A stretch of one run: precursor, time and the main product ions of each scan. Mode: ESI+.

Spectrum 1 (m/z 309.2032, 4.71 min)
107.0857=4
165.0926=4
251.2126=5
263.2495=6
289.2247=4
291.2418=50
292.2456=8
307.1863=15
307.2395=11
309.2013=100

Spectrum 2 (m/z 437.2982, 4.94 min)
123.0548=28
141.0657=20
149.0975=4
247.1310=5
417.2599=8
419.2893=7
434.2589=6
435.2706=100
435.3184=7
437.2941=61

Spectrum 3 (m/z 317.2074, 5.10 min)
105.0331=47
105.0705=7
106.0373=7
149.0594=100
150.0596=14
255.1329=17
268.2666=5
315.1903=7
315.2430=8
317.2080=18

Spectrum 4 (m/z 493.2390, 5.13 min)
125.0964=4
245.1373=7
249.1090=48
250.1091=7
267.1188=5
305.1342=25
306.1382=5
490.3420=4
491.2921=18
493.2375=100

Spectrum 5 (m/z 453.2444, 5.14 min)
125.0948=10
163.1136=10
209.1149=30
265.1411=10
267.1187=17
433.2550=11
450.2564=15
451.2657=64
451.3469=15
453.2427=100

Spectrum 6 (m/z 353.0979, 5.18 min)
95.0845=8
105.0335=8
121.1012=10
147.1170=8
151.1102=10
333.2581=8
351.2115=59
351.2671=7
351.2951=8
353.0966=100

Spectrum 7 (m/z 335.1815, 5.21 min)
105.0333=6
166.1198=6
195.0983=6
209.0771=7
291.1888=6
317.2077=7
319.2732=37
320.2820=6
333.2024=24
335.1825=100

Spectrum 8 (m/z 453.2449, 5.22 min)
95.0847=4
133.1009=4
163.1118=6
209.1158=6
227.1297=4
261.1029=4
335.1797=4
450.2571=5
451.2634=42
453.2426=100

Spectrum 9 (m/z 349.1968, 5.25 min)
107.0866=12
119.0890=13
123.0413=11
165.0882=13
227.0577=18
249.1447=13
347.1809=22
347.2171=44
347.2661=19
349.1948=100

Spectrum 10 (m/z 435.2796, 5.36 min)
97.1025=11
107.0843=8
125.0969=8
139.0507=19
180.1017=7
217.0824=15
269.1329=14
291.1611=7
432.2747=7
433.2523=100

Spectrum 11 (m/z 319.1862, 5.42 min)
95.0855=6
106.0369=4
113.0644=3
147.1202=4
193.1628=4
245.0667=3
277.1573=3
317.1720=13
319.1870=100

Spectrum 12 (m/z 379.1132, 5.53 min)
107.0862=11
125.0953=5
135.1156=5
163.1102=6
260.1645=6
364.2633=7
377.2244=26
377.2819=5
377.3086=5
379.1133=100

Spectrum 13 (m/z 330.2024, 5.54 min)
79.0548=5
81.0694=4
105.0314=6
111.0805=4
123.0807=7
133.1048=4
149.0603=15
211.0988=5
328.2542=7
330.2020=100

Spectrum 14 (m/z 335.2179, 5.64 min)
95.0827=6
146.0970=6
204.1395=5
208.1333=7
262.1623=5
267.0903=5
283.0777=5
333.1997=46
333.2466=9
335.2160=100

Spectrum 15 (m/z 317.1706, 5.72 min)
105.0332=16
107.0853=4
149.0586=29
150.0615=3
175.0718=100
176.0751=11
193.0831=4
232.1056=36
233.1090=6
317.1698=34

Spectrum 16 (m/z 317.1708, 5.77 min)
81.0692=8
95.0853=10
105.0334=38
107.0849=10
109.1004=9
121.0996=7
149.0588=100
150.0625=13
279.2271=6
317.1675=6

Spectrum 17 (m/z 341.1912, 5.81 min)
95.0849=4
105.0329=27
157.1054=3
163.0734=11
164.0775=4
199.0611=3
269.1340=4
285.1294=23
339.2542=3
341.1899=100

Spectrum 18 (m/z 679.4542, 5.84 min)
335.2163=2
337.1033=3
365.1343=11
365.2238=2
366.1350=3
367.2047=2
677.3365=2
677.3844=3
677.4390=11
679.4550=100

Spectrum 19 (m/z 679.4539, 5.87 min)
335.2166=5
337.1017=20
365.1314=28
365.1907=5
365.2278=12
415.2783=6
676.4097=4
677.3920=13
677.4380=19
679.4543=100

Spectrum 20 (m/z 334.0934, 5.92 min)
105.0330=68
106.0365=5
149.0585=100
150.0618=10
160.9902=34
179.0004=24
197.0107=12
215.0213=4
249.0412=4
267.0517=3

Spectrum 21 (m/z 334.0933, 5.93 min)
105.0331=73
106.0366=5
149.0587=100
150.0624=11
160.9901=39
179.0005=25
197.0109=14
215.0210=5
249.0420=5
267.0521=3

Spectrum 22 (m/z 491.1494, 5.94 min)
105.0329=60
149.0588=91
160.9899=18
179.0007=13
249.0420=11
267.0522=10
334.0934=100
371.0778=24
475.1026=59
476.1063=17

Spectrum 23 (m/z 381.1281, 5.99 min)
99.0788=5
105.0335=12
125.0938=5
149.0590=12
209.1181=4
227.0565=6
229.1089=5
379.2377=9
379.3300=5
381.1262=100

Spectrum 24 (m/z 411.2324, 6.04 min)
109.0998=4
121.1006=6
133.0649=5
133.0984=3
135.1114=4
149.0583=7
211.0901=4
335.1499=5
376.2352=3
411.2323=100

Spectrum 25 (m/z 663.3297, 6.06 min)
227.1271=5
249.1101=20
337.1024=32
338.1041=7
349.1934=7
437.2118=10
475.2275=23
476.2337=6
661.4000=9
663.3305=100

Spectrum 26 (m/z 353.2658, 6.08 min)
233.0766=100
234.0812=9
337.2010=12

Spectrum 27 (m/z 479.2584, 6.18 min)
125.0938=4
251.1249=54
252.1299=5
253.1387=100
254.1441=4
351.1243=5
405.1552=6
429.2965=6
476.3088=5
477.3093=12

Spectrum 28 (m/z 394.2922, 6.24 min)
135.0791=7
153.0899=7
166.1225=47
223.1911=15
224.1991=100
225.1992=9
351.1284=8
369.1388=17
387.1499=12
392.2468=7

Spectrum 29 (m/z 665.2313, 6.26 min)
337.1024=70
338.1064=15
351.1180=100
352.1209=22
353.1240=3
663.4241=4

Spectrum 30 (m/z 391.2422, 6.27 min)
143.0852=3
149.0563=3
163.1129=5
224.2004=3
233.1505=3
351.1269=6
353.1943=3
387.1487=5
389.2241=6
391.2424=100

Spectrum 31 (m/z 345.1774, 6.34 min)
105.0333=24
106.0372=3
119.0856=4
163.0741=20
215.0417=11
233.0530=20
267.0296=4
289.1147=59
290.1139=6
345.1765=100

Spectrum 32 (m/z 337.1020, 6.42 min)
93.0691=7
98.9831=5
105.0313=9
109.1010=6
119.0842=6
317.1764=10
335.1753=8
335.2085=14
337.0997=100

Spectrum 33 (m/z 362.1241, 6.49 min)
105.0327=100
106.0362=8
160.9906=21
163.0743=42
164.0770=6
175.0725=5
179.0008=17
197.0111=8
305.1334=28
306.1367=5

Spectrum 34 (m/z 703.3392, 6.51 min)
361.1960=44
362.1996=9
365.1335=100
366.1369=13
700.4434=6
701.4218=5

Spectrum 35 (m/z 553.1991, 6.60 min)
106.0487=6
149.0578=6
233.0753=2
293.2090=2
333.0907=35
334.0924=7
388.2995=2
550.3821=2
551.3355=3
553.1981=100

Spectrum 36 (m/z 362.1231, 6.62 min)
105.0327=100
106.0360=8
160.9894=31
163.0735=53
164.0772=5
179.0002=17
197.0099=10
215.0208=3
243.0960=9

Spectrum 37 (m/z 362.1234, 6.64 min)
105.0327=100
106.0359=8
160.9894=29
163.0739=53
164.0772=7
178.9999=19
197.0104=10
215.0216=4
243.0972=10

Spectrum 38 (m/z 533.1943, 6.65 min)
105.0326=94
160.9898=15
163.0737=100
301.1054=23
362.1232=40
381.0970=41
399.1075=27
503.1316=88
504.1351=25
521.1406=10

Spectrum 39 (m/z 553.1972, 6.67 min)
89.0586=3
233.0770=2
333.0906=34
334.0938=6
431.1612=17
432.1665=4
549.9772=3
551.3150=19
551.6483=17
553.1969=100

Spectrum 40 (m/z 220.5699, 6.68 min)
77.0382=18
105.0324=100
106.0357=6
160.9895=86
161.9927=9
163.0725=11
179.0003=58
184.0050=6
197.0096=34
215.0221=15

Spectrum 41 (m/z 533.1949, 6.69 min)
105.0328=76
160.9899=16
163.0742=96
301.1058=27
362.1237=52
381.0977=42
399.1083=34
503.1324=100
504.1360=28
521.1435=12

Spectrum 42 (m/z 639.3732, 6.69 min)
89.0590=6
133.0851=6
177.1109=4
247.2059=3
365.1318=3
636.4329=10
637.3622=14
637.4307=3
637.6935=12
639.3678=100

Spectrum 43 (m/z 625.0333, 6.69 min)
477.9847=4
540.0013=12
558.0099=3
622.0222=100
622.6866=4
623.0246=22
625.0262=26

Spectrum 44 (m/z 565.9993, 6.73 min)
89.0599=3
121.0653=2
133.0859=4
177.1114=2
247.2048=2
407.2025=2
451.2284=2
563.9882=15
564.3232=13
565.9943=100

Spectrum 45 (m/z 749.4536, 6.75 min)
89.0607=2
121.0652=1
124.0816=1
133.0869=4
177.1132=2
247.2068=2
291.2330=1
746.4427=2
746.9447=1
749.4501=100

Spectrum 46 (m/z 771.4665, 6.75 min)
89.0605=1
133.0868=3
177.1134=1
247.2068=1
291.2337=1
768.4543=1
768.9565=2
769.4633=1
771.4632=100

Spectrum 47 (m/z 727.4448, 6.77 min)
89.0613=1
102.0693=1
121.0665=1
133.0879=3
177.1143=1
247.2091=1
291.2362=1
724.4316=2
724.9365=1
727.4431=100

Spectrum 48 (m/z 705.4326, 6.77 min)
89.0610=1
121.0665=1
133.0880=3
177.1147=1
247.2095=1
291.2359=1
365.1401=1
702.4200=2
702.9225=1
705.4300=100

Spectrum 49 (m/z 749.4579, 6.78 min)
89.0611=1
133.0883=2
165.0924=1
177.1144=1
247.2087=1
291.2349=1
746.4456=2
746.9542=1
747.4477=1
749.4564=100

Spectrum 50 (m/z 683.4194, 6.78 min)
89.0615=1
121.0665=1
124.0823=1
133.0877=3
177.1147=1
247.2094=1
291.2351=1
680.4081=2
680.9084=1
683.4163=100

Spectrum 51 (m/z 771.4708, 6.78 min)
89.0622=1
133.0878=3
177.1158=1
247.2109=1
291.2354=1
705.4301=2
705.9363=1
768.4670=2
768.9640=2
771.4700=100

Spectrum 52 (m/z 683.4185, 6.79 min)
89.0615=1
121.0666=1
133.0880=2
177.1150=1
247.2097=1
291.2367=1
680.4068=2
680.9094=1
681.4129=1
683.4167=100

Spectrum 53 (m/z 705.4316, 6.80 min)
89.0611=1
133.0877=2
177.1146=1
247.2094=1
291.2368=1
365.1409=1
702.4229=1
702.9252=1
703.4270=1
705.4302=100

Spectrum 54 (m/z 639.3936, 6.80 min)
89.0617=1
121.0664=1
133.0881=2
177.1148=1
247.2088=1
291.2357=1
636.3812=2
636.8839=2
637.3834=1
639.3902=100

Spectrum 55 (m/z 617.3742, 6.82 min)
89.0612=1
121.0660=1
133.0875=2
247.2083=1
477.9926=1
540.0100=2
614.3643=2
614.8662=1
615.3688=1
617.3731=100

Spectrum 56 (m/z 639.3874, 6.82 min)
89.0606=1
121.0658=1
133.0873=2
177.1137=1
247.2063=1
365.1371=1
636.3781=2
636.8776=2
637.3806=1
639.3860=100

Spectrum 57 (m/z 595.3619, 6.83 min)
89.0603=1
121.0662=1
133.0871=2
177.1138=1
247.2078=1
552.3043=1
592.3503=3
592.8534=2
593.3553=1
595.3599=100

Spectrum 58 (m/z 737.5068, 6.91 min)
734.4467=10
734.9503=8
735.4489=5
735.9507=2
737.5068=100

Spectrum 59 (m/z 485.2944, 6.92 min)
109.1038=4
121.0654=7
417.2241=3
429.3238=3
440.2342=5
482.2845=7
482.7922=5
483.2844=3
483.3485=5
485.2935=100

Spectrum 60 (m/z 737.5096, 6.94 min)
734.4492=43
734.9496=35
735.4503=16
735.9514=8
737.5089=100

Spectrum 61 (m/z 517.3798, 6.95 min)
515.3782=1
517.3798=100

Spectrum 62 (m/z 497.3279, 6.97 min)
89.0614=3
133.0883=5
177.1152=1
397.1786=1
415.1921=1
477.3068=1
494.3203=3
494.8221=2
495.3216=2
497.3268=100

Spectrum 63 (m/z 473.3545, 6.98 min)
89.0625=1
473.3548=100

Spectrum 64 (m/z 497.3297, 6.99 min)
89.0617=2
133.0884=3
177.1191=1
379.1701=1
397.1834=1
415.1915=1
494.3207=3
494.8225=3
495.3241=2
497.3283=100

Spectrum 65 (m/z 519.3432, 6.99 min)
517.3817=100
519.3423=75

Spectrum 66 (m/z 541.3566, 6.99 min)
89.0614=1
133.0884=2
177.1168=1
538.3434=2
538.8500=2
539.3496=1
541.3558=100

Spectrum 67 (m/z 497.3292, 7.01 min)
89.0622=2
102.0690=1
133.0889=1
177.1166=1
415.1893=1
494.3210=4
494.8213=3
495.3234=1
497.3279=100

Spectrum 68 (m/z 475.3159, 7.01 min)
472.3067=4
472.8072=3
473.3542=100
475.3148=80

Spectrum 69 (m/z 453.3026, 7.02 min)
85.1035=1
89.0625=4
133.0885=3
177.1150=1
233.0744=2
277.1021=2
450.2929=8
450.7946=5
451.2942=2
453.3011=100

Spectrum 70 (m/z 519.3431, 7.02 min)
516.3323=2
516.8342=2
517.3815=56
519.3419=100

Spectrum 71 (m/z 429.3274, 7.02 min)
85.1043=1
89.0618=2
133.0899=2
189.0477=1
207.0597=1
233.0744=1
249.1215=1
277.1015=1
406.2697=1
429.3272=100

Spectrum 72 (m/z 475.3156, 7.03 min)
89.0616=2
133.0888=2
472.3060=5
472.8081=4
473.3538=61
475.3144=100

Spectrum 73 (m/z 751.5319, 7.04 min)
751.5318=100

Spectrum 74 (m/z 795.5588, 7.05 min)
795.5590=100

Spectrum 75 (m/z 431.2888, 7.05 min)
89.0618=6
133.0892=5
233.0738=3
428.2794=15
428.7801=13
429.3274=100
431.2880=78

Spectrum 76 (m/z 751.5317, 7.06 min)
751.5314=100

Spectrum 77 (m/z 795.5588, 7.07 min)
795.5588=100

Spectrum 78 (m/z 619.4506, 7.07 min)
393.9783=1
455.9941=1
476.0018=1
477.9987=1
540.0158=3
558.0275=1
617.4345=1
619.4503=100

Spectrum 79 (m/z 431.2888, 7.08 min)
89.0621=8
102.0700=4
133.0889=6
233.0723=3
277.1017=3
428.2790=15
428.7821=16
429.2802=7
429.3273=23
431.2873=100

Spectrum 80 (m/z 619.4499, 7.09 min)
477.9987=1
540.0159=2
558.0276=1
619.4499=100

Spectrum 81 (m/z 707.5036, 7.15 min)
707.5034=100

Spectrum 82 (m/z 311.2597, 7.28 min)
105.0352=11
145.0194=4
149.0626=32
161.0947=6
177.1290=13
189.0468=12
311.2597=100

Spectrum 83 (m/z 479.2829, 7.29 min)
137.0017=46
173.0024=8
191.0131=14
193.0662=9
200.9986=11
219.0081=100
237.0187=9
293.0803=7
349.1449=9
477.3246=15

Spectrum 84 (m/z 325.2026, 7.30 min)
113.0297=1
160.9933=1
269.1389=11
270.1451=2
325.2022=100

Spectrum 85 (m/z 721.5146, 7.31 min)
325.2055=1
719.4590=1
719.5025=1
721.5149=100

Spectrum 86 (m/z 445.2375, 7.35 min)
179.0701=24
259.0374=19
287.1057=6
315.1004=22
333.1111=13
343.1686=7
389.1741=26
390.1767=5
443.3387=100
445.2367=55

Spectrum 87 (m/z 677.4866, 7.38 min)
337.1084=1
365.1392=2
677.4864=100

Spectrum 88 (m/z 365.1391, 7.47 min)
363.2268=13
365.1385=100

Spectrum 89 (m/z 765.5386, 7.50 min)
184.0706=2
337.1071=2
451.2689=12
452.2719=3
453.2740=1
531.2657=3
762.5531=2
763.4597=2
763.5187=2
765.5389=100

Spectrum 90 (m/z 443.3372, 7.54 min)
131.0905=1
133.1010=2
161.1363=1
224.1514=2
233.0822=1
259.0402=1
315.1012=2
389.1718=2
441.3193=3
443.3376=100

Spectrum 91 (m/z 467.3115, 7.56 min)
107.0858=7
147.1174=7
155.0736=7
423.3278=7
464.3076=6
464.8024=11
465.3008=63
467.3142=100

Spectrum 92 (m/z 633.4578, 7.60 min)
261.1113=6
262.1145=5
317.1705=3
409.1261=4
410.1325=3
630.2449=15
630.4222=3
631.2430=11
631.4241=20
633.4592=100

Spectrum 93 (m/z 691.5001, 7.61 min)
227.1298=1
233.1199=1
338.1134=1
531.2582=1
631.4141=1
688.4023=1
688.4489=1
689.3365=1
689.4734=4
691.5001=100

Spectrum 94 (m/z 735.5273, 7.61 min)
337.1075=1
338.1111=1
415.2936=1
531.2624=2
615.4340=1
616.4341=1
732.4891=1
733.4777=3
735.5266=100

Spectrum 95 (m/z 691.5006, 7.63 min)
125.0993=1
227.1282=1
337.1136=1
369.2998=1
688.4267=1
688.4756=1
689.4108=1
689.4877=3
691.4992=100

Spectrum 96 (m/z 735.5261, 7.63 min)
184.0772=1
531.2634=1
615.4312=1
732.4904=2
733.5001=3
735.5280=100

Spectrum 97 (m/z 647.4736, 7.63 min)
337.1066=10
338.1110=1
525.2443=1
527.3979=1
531.2689=1
543.2593=1
561.2607=1
645.4059=3
645.4637=3
647.4730=100

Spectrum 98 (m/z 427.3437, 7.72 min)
119.0895=2
125.0978=6
151.0764=10
160.9893=1
179.0718=7
197.0821=3
207.0632=2
225.0766=13
311.2957=1
427.3419=100

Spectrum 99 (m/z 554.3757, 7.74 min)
89.0620=2
133.0881=1
510.2737=2
551.3661=2
552.3766=3
552.8517=1
554.3753=100

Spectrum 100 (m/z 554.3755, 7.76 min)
495.3404=1
510.2963=1
517.3281=4
551.2872=1
551.3227=1
551.3843=1
552.3602=3
552.8647=1
554.3746=100

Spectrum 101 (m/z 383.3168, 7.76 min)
111.0387=7
127.0343=5
129.0478=3
145.0447=5
381.3307=20
383.3145=100

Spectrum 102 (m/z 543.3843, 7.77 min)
117.0889=75
173.1328=28
176.1397=29
389.2552=76
447.2993=58
448.2944=32
505.3402=31
540.4073=31
541.3451=67
541.3834=100

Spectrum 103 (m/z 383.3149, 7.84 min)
111.0385=7
127.0330=4
129.0280=3
129.0499=3
145.0436=3
363.3209=4
364.3275=3
381.3361=16
383.3164=100

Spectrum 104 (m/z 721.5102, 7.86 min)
184.0742=9
337.1093=5
338.1072=3
718.4359=9
718.5215=7
719.4642=17
721.5111=100

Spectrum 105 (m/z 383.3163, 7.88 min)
111.0386=18
129.0536=6
131.0292=5
145.0423=8
363.3218=8
381.3316=26
383.3156=100

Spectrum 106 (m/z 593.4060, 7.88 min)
411.3633=5
412.3654=3
465.2476=2
589.8912=2
590.3492=3
590.4364=17
591.3201=3
591.3926=5
591.4250=8
593.4053=100

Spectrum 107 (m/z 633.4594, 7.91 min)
171.1005=4
335.2241=4
337.1088=6
338.1132=3
554.3050=4
630.4196=6
630.4638=7
631.4241=56
633.4565=100

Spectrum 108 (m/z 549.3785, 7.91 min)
337.1051=4
338.1085=1
471.3653=1
479.3510=1
545.4066=2
546.4081=21
546.8531=2
547.3636=11
547.4055=13
549.3799=100

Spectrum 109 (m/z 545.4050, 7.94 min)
191.1058=1
337.1091=3
338.1085=1
403.2613=1
543.3661=3
545.4056=100

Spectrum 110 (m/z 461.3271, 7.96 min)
95.0871=3
149.0954=3
189.1666=5
223.1343=4
425.3423=3
458.3568=28
458.8042=4
459.3045=6
459.3558=14
461.3266=100

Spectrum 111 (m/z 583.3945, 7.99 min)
310.1844=1
317.1738=1
365.1412=1
523.3356=1
558.0211=2
580.3763=1
580.4666=1
581.3283=1
581.3828=2
583.3956=100

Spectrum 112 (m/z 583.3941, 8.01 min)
267.1556=1
365.1357=1
463.2091=1
537.3167=1
558.0204=1
580.3661=1
580.4422=1
581.3534=2
581.3937=2
583.3953=100

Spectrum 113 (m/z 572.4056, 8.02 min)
117.0920=16
313.2011=8
337.1064=20
389.2514=11
447.2958=15
487.3316=12
505.3345=13
563.3729=14
569.4074=100
570.4098=49

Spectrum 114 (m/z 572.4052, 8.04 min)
117.0915=12
175.1364=6
337.1056=22
389.2523=7
447.2920=6
453.3605=6
505.3365=10
569.4022=100
570.3409=6
570.4127=50

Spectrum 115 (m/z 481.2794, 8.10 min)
149.1317=4
425.2175=14
479.2765=7
479.3405=11
481.2796=100

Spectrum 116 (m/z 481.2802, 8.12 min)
425.2133=11
479.3291=14
481.2788=100

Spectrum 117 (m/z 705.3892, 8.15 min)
133.0875=2
365.1384=19
366.1400=4
585.4365=4
702.4785=4
703.4662=6
705.3887=100

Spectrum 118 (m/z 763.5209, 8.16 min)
184.0747=100
185.0774=10
337.1031=3
760.5214=5
760.5884=6
761.5400=8
763.5321=12

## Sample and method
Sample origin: Homo sapiens
Mass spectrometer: maXis
Clinical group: pregnant
Treatment: after probiotic supplement
Material: rectal swab
Method: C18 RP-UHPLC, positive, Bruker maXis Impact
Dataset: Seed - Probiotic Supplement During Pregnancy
